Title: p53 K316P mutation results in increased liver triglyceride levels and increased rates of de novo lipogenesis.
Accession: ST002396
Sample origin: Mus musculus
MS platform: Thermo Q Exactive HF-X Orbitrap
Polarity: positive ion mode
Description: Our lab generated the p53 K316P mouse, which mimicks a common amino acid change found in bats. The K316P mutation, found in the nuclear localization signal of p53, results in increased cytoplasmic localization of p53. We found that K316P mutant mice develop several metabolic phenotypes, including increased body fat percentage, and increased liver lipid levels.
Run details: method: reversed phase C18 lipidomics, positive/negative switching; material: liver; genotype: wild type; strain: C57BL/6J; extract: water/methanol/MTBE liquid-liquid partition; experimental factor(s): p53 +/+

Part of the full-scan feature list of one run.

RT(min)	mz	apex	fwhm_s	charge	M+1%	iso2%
11.93	653.548	2.1e6	9	-	-	-
11.93	641.513	1.8e6	15	-	-	-
11.93	891.706	1.5e6	24	-	-	-
11.93	901.728	1.2e6	9	-	-	-
11.93	757.557	1.1e6	9	-	-	-
11.93	522.598	1.1e6	27	-	-	-
11.96	586.592	3.3e7	5	1	45	15
11.96	1590.308	3.2e7	5	1	101	51
11.96	578.660	1.8e7	7	1	47	-
11.96	880.677	1.6e7	5	1	56	21
11.96	830.663	1.4e7	8	1	45	-
11.96	622.614	1.3e7	7	1	47	-
11.96	605.550	1.2e7	7	1	45	-
11.96	800.617	1.2e7	12	-	-	-
11.96	746.632	1.1e7	7	1	45	-
11.96	945.810	1.0e7	5	1	49	-
11.96	659.597	1.0e7	12	1	43	13
11.96	580.640	7.9e6	7	1	53	-
11.96	832.623	7.4e6	5	-	-	-
11.96	706.599	5.9e6	8	1	59	-
11.96	574.592	5.3e6	5	-	-	-
11.96	758.629	4.8e6	8	1	78	-
11.96	853.647	2.6e6	12	1	55	-
11.96	836.615	2.6e6	17	-	-	-
11.96	407.316	2.5e6	5	-	-	-
11.96	877.728	2.5e6	12	-	-	-
11.96	491.409	2.1e6	5	-	-	-
11.96	340.358	2.0e6	7	-	-	-
11.96	735.574	1.9e6	20	-	-	-
11.96	745.626	1.9e6	5	-	-	-
11.96	409.332	1.8e6	11	-	-	-
11.96	763.585	1.6e6	5	-	-	-
11.96	667.529	1.5e6	8	-	-	-
11.96	907.700	1.5e6	8	-	-	-
11.96	626.523	1.3e6	9	-	-	-
11.96	865.691	1.3e6	5	-	-	-
11.96	902.741	1.3e6	8	-	-	-
11.96	850.786	1.2e6	8	-	-	-
11.96	928.757	1.1e6	8	-	-	-
11.96	587.468	7.7e5	5	-	-	-
